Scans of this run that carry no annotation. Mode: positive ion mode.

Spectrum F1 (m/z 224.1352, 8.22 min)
mass,rel. int.
56.944,22
58.067,11
60.083,7
72.939,19
79.057,19
91.057,17
93.073,64
96.940,4
97.972,23
105.048,5
113.967,90
119.053,5
121.069,21
131.978,19
141.963,40
155.980,18
156.987,6
159.974,52
165.060,33
177.962,7
200.978,14
224.135,100

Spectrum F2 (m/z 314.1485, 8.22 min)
mass,rel. int.
184.118,7
212.114,10
268.105,100
286.116,10

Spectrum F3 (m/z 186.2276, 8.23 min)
mass,rel. int.
57.070,2
57.072,10
60.940,3
74.099,7
100.970,3
107.990,2
115.958,3
116.955,5
116.975,2
117.963,3
117.984,2
118.971,9
119.979,15
128.147,2
130.163,19
134.966,2
186.228,100

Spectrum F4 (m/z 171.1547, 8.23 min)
mass,rel. int.
55.056,22
72.047,91
83.088,30
89.074,88
171.155,100

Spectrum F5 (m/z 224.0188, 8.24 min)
mass,rel. int.
56.944,24
58.067,18
60.083,9
72.939,23
79.057,22
90.950,5
91.057,19
93.073,71
97.972,26
113.967,100
114.952,6
118.946,5
119.053,6
121.069,27
131.978,22
141.963,52
155.980,15
159.974,63
165.060,40
177.962,8
182.991,5
200.979,16

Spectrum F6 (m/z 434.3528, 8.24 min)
mass,rel. int.
81.072,9
95.088,5
108.060,5
109.068,5
109.105,7
121.069,7
136.056,21
137.064,59
138.072,22
150.072,9
163.080,7
175.080,5
177.096,47
398.329,23
416.341,100
434.352,11

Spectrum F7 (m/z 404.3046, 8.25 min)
mass,rel. int.
95.088,5
105.073,7
122.076,8
123.084,12
135.085,5
150.072,20
151.080,100
152.088,10
173.102,5
187.117,5
189.097,5
191.113,18
386.293,15
404.304,84

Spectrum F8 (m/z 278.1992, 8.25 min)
mass,rel. int.
58.067,6
59.919,4
84.083,16
90.061,5
91.057,45
95.947,5
105.073,37
117.074,23
132.921,5
155.091,11
191.091,13
204.049,7
205.107,8
218.115,10
233.140,26
278.199,100

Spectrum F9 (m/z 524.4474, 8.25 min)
mass,rel. int.
55.056,6
57.072,4
67.056,6
69.072,15
81.072,14
83.088,8
95.089,14
97.104,5
109.068,5
109.105,7
121.069,23
125.064,5
127.079,19
139.080,36
149.101,6
151.080,4
165.096,19
177.097,6
184.079,7
387.302,7
443.365,14
461.377,100

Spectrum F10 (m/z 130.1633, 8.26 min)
mass,rel. int.
57.072,7
72.083,2
74.099,9
78.001,4
87.007,20
88.115,54
113.967,5
130.163,100

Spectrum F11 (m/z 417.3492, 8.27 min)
mass,rel. int.
69.072,11
81.072,17
95.088,9
97.104,5
109.068,7
137.064,100
153.059,5
165.096,21
166.099,8
177.096,6
224.177,4

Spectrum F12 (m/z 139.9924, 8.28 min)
mass,rel. int.
57.047,8
58.031,26
58.067,20
70.067,5
71.063,6
81.047,6
82.068,4
83.063,7
97.079,5
98.074,100
99.058,23
108.072,5
116.976,13
122.075,45
123.096,5

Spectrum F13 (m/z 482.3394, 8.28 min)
mass,rel. int.
57.036,7
57.072,34
62.062,41
69.072,10
71.088,29
81.072,6
85.104,11
95.088,9
98.987,6
155.016,8
310.319,10
341.315,100
353.177,8
421.282,7
433.740,6
464.324,7

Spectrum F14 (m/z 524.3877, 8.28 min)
mass,rel. int.
55.056,5
57.072,8
60.083,16
67.056,5
69.072,15
81.072,11
83.088,9
86.099,49
95.088,13
104.110,96
109.105,6
121.069,27
125.004,26
125.064,6
127.079,14
139.080,29
165.096,10
184.079,82
443.365,13
461.377,100
506.376,8
524.387,39

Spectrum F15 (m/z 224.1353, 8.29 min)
mass,rel. int.
56.944,22
58.067,10
60.083,8
72.939,18
79.057,20
90.951,5
91.057,14
93.073,52
97.972,25
113.967,100
114.952,5
121.069,18
131.978,21
141.963,56
155.979,15
159.952,4
159.974,64
165.060,35
177.962,7
182.991,4
200.979,15
224.135,83

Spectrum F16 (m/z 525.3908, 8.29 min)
mass,rel. int.
55.056,5
57.072,4
60.083,16
69.072,12
81.072,9
83.088,7
86.099,47
95.088,9
104.110,100
105.113,9
121.069,17
125.004,23
127.079,11
139.080,24
165.096,8
184.079,86
185.082,9
444.367,4
461.377,33
462.380,36
507.378,4
525.391,18

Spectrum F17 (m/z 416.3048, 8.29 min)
mass,rel. int.
81.072,6
109.104,7
119.089,6
121.069,7
136.092,10
137.100,11
164.088,32
165.096,100
205.129,6
416.304,83

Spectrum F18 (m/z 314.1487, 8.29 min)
mass,rel. int.
184.117,6
212.113,12
268.105,100
286.117,10

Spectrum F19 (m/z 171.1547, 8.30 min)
mass,rel. int.
55.056,21
72.047,88
83.088,28
89.074,91
100.115,6
171.154,100

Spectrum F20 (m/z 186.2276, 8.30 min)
mass,rel. int.
57.072,9
74.099,4
100.970,4
114.960,2
116.956,3
117.963,2
118.971,9
119.979,12
121.970,2
130.163,18
163.969,3
186.227,100

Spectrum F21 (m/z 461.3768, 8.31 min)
mass,rel. int.
55.056,21
57.072,16
67.056,17
69.072,65
81.072,39
83.088,27
91.057,11
93.073,12
95.089,31
109.104,12
119.089,11
121.069,62
123.084,14
125.064,17
127.079,45
139.080,100
149.101,28
151.080,13
165.096,62
177.097,21
443.366,62
461.377,58

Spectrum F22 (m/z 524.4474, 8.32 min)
mass,rel. int.
57.072,5
60.083,16
69.072,6
71.075,4
81.072,6
86.099,51
95.088,5
104.110,100
121.069,10
125.004,27
127.079,5
139.080,11
165.096,6
184.079,88
443.365,5
461.376,35
506.377,9

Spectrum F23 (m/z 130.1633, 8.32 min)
mass,rel. int.
57.072,6
74.099,8
78.001,3
87.007,14
88.115,53
113.967,3
130.163,100

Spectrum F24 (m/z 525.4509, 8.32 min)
mass,rel. int.
57.072,5
60.083,15
69.072,8
71.075,6
81.072,6
86.099,47
87.103,6
95.089,7
104.110,100
105.114,13
121.068,10
125.004,25
127.079,5
139.080,15
165.097,7
184.079,86
185.083,13
461.377,18
462.380,23
507.378,6

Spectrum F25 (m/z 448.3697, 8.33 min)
mass,rel. int.
57.072,4
89.062,5
95.088,8
107.052,4
123.084,6
149.101,40
150.072,20
150.104,12
151.080,100
152.088,8
189.097,22
191.113,22
412.346,16
430.356,42
448.368,53

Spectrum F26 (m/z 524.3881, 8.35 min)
mass,rel. int.
57.072,4
60.083,17
71.075,4
86.099,49
104.110,100
125.004,25
165.096,6
184.079,91
461.376,8
506.375,8
524.387,38

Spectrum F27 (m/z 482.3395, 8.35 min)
mass,rel. int.
57.036,4
57.072,23
62.062,31
67.056,5
69.072,6
71.088,13
81.072,11
85.104,11
95.088,5
109.105,4
155.015,5
310.320,9
341.315,100
421.283,7
464.332,5

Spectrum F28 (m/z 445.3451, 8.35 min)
mass,rel. int.
55.056,6
67.056,4
69.072,10
81.072,10
83.088,4
93.073,4
95.088,11
107.089,5
109.105,9
123.084,6
135.084,6
137.100,6
149.101,11
151.080,51
165.096,100
177.096,23
185.102,4
189.097,5
191.113,19
205.128,14
427.329,5

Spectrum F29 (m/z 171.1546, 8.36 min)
mass,rel. int.
55.056,27
72.047,100
83.088,32
89.074,89
100.115,6
171.154,96

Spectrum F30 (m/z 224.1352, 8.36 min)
mass,rel. int.
56.944,25
58.067,12
60.083,9
72.939,20
79.057,19
91.057,18
93.073,60
95.052,5
96.941,6
97.972,25
113.967,100
121.069,22
131.978,23
141.963,57
155.979,14
156.988,6
159.974,63
165.060,32
177.962,7
182.991,6
200.979,20
224.135,92

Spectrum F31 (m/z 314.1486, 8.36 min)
mass,rel. int.
184.118,9
212.114,13
268.105,100
286.116,13

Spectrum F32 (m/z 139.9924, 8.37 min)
mass,rel. int.
55.031,11
57.937,16
58.067,100
69.072,12
70.067,22
72.083,8
74.108,4
83.063,42
97.079,6
98.075,5
99.058,5
111.973,6
116.975,50

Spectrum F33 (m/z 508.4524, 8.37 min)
mass,rel. int.
69.072,6
81.072,7
95.088,8
123.871,5
137.101,5
149.100,13
165.096,100
205.130,9
215.180,5
391.059,5
427.371,15
445.243,6

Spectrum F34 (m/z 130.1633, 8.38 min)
mass,rel. int.
57.072,6
74.099,8
78.001,3
87.007,18
88.115,48
113.967,3
130.163,100

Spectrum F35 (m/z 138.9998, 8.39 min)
mass,rel. int.
56.051,12
56.944,21
57.047,15
72.939,11
81.047,22
95.063,6
96.058,4
97.079,8
98.074,100
98.100,4
113.967,17
122.075,37

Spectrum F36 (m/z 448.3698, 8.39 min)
mass,rel. int.
71.088,4
89.062,5
95.089,5
122.077,8
123.084,8
149.101,5
150.072,16
151.080,100
152.088,8
165.096,4
189.096,5
191.112,18
412.346,6
430.357,21
448.368,60

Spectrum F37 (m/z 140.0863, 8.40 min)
mass,rel. int.
55.031,9
57.937,20
58.067,100
69.072,13
70.067,16
72.083,8
83.063,34
116.976,62
123.096,6
140.087,5

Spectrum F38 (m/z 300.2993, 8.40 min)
mass,rel. int.
57.072,13
62.062,100
71.088,9
283.273,9
300.299,26

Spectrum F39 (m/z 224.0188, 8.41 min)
mass,rel. int.
56.944,20
58.067,11
60.083,8
72.939,18
79.057,19
91.057,17
93.073,59
95.052,4
97.972,23
113.967,100
114.951,7
119.053,9
121.068,18
131.979,15
137.968,4
141.963,42
155.979,18
159.951,5
159.974,31
165.060,33
177.962,10
200.978,12

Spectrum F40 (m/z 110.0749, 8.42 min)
mass,rel. int.
78.001,28
87.007,100
96.012,6
110.075,11

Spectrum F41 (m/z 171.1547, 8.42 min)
mass,rel. int.
55.056,20
72.047,96
83.088,25
89.074,92
100.115,10
171.154,100

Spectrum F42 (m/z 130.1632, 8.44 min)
mass,rel. int.
57.072,6
74.099,8
78.001,6
87.007,21
88.115,45
113.967,4
130.163,100

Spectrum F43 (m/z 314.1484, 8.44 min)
mass,rel. int.
184.117,7
212.113,12
268.105,100
286.116,10

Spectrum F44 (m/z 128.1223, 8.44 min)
mass,rel. int.
59.062,5
70.067,36
85.079,24
111.095,100
128.122,16

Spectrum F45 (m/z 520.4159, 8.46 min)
mass,rel. int.
57.072,8
58.045,5
69.072,9
81.073,13
87.117,5
95.088,11
109.104,7
109.962,6
165.096,96
191.112,11
203.113,9
205.128,31
251.054,13
302.977,7
305.256,10
317.027,7
439.333,9
457.345,100

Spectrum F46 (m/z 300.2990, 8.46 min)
mass,rel. int.
57.072,13
62.062,100
71.088,6
283.272,9
300.299,27

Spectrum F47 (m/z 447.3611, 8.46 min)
mass,rel. int.
67.056,5
69.072,5
81.072,14
95.089,11
109.105,4
123.084,9
123.120,4
135.084,6
149.101,12
150.072,4
151.080,100
165.096,4
167.075,13
177.096,23
191.113,34
205.129,13
412.347,6
429.350,6
430.356,17

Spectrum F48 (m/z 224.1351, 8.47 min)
mass,rel. int.
56.944,20
58.067,13
60.083,8
72.939,16
74.955,5
79.057,20
91.057,17
93.073,71
96.940,5
97.972,25
113.967,90
114.952,5
119.053,7
121.069,19
131.979,22
141.963,46
155.980,14
159.974,42
165.060,36
177.962,6
200.979,16
224.135,100

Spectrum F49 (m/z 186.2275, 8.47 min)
mass,rel. int.
53.069,2
57.072,11
74.099,4
116.956,2
116.975,2
118.971,4
119.979,7
130.163,17
176.947,2
186.227,100

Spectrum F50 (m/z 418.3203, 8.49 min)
mass,rel. int.
109.105,5
121.068,8
136.093,16
137.100,12
164.088,32
165.096,100
205.129,7
400.308,13
418.320,75

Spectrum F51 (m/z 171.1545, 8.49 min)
mass,rel. int.
55.056,16
72.047,100
83.088,32
89.074,80
100.115,6
171.154,92

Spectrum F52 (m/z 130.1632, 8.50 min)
mass,rel. int.
57.072,7
74.099,9
78.001,3
87.007,13
88.115,49
113.968,2
130.163,100

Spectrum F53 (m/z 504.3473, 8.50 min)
mass,rel. int.
67.056,11
79.057,8
81.072,24
91.057,8
93.073,18
95.089,32
105.073,9
107.089,16
109.068,5
109.105,14
113.110,5
119.089,7
121.069,7
121.105,7
123.121,8
133.105,6
136.056,8
137.064,5
147.121,9
151.081,10
154.067,12
197.087,100

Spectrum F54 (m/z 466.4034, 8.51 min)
mass,rel. int.
84.083,4
95.088,5
123.084,5
151.080,100
294.324,19
312.336,8
431.366,5
448.332,6

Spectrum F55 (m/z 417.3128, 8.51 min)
mass,rel. int.
55.056,13
67.056,8
69.072,23
81.073,22
83.088,17
93.073,10
95.089,20
97.104,8
107.089,11
109.105,8
137.064,9
137.100,13
149.101,13
153.059,18
165.096,100
177.097,20
191.113,13
199.118,8
203.113,7
205.129,16
399.301,35
417.310,24

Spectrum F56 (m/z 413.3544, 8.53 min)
mass,rel. int.
55.056,16
57.072,6
67.056,6
69.072,26
81.072,17
83.088,12
95.088,19
97.104,7
109.104,8
123.084,8
135.085,6
151.080,100
165.096,53
177.096,18
179.113,9
189.097,10
191.112,29
203.113,6
205.129,46
217.130,7
219.144,7
413.354,62

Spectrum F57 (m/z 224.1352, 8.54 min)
mass,rel. int.
56.944,19
58.067,9
60.083,7
72.939,16
79.057,18
90.950,6
91.057,13
93.073,48
97.972,27
113.967,100
114.951,5
119.053,4
121.069,15
131.978,22
141.963,48
155.980,17
156.987,7
159.974,53
165.060,33
177.962,10
200.979,18
224.135,69

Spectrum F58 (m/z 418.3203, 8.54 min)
mass,rel. int.
55.056,5
67.057,5
91.057,8
92.985,4
95.089,5
96.964,4
119.089,6
121.068,8
136.092,8
136.823,5
137.100,12
149.101,7
159.124,5
164.089,27
165.096,100
184.977,5
205.128,7
306.669,5
319.825,5
400.307,12
418.320,61

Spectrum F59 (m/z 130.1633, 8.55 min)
mass,rel. int.
57.072,7
74.099,9
78.001,3
87.007,12
88.115,49
113.967,3
130.163,100

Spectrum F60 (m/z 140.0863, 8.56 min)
mass,rel. int.
55.031,15
57.937,10
58.067,100
69.072,14
70.067,22
72.083,12
83.063,41
116.976,46
123.095,6
123.860,6

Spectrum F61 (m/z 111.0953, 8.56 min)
mass,rel. int.
70.067,18
83.063,2
88.007,4
93.048,2
97.012,2
111.095,100

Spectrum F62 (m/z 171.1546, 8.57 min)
mass,rel. int.
55.056,21
59.062,8
70.067,6
72.047,100
72.083,9
83.088,28
85.078,7
89.074,91
100.115,6
110.075,6
111.095,13
113.111,28
154.138,10
171.154,97

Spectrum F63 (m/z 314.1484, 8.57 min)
mass,rel. int.
184.118,11
212.113,16
268.105,100
286.116,12

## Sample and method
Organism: Mus musculus
Instrument: Q Exactive
Study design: Liver and fecal samples were collected from mice fed a low-protein diet or a balanced control diet across the lifespan. The study examines how protein undernutrition changes the fecal and liver metabolome.
Data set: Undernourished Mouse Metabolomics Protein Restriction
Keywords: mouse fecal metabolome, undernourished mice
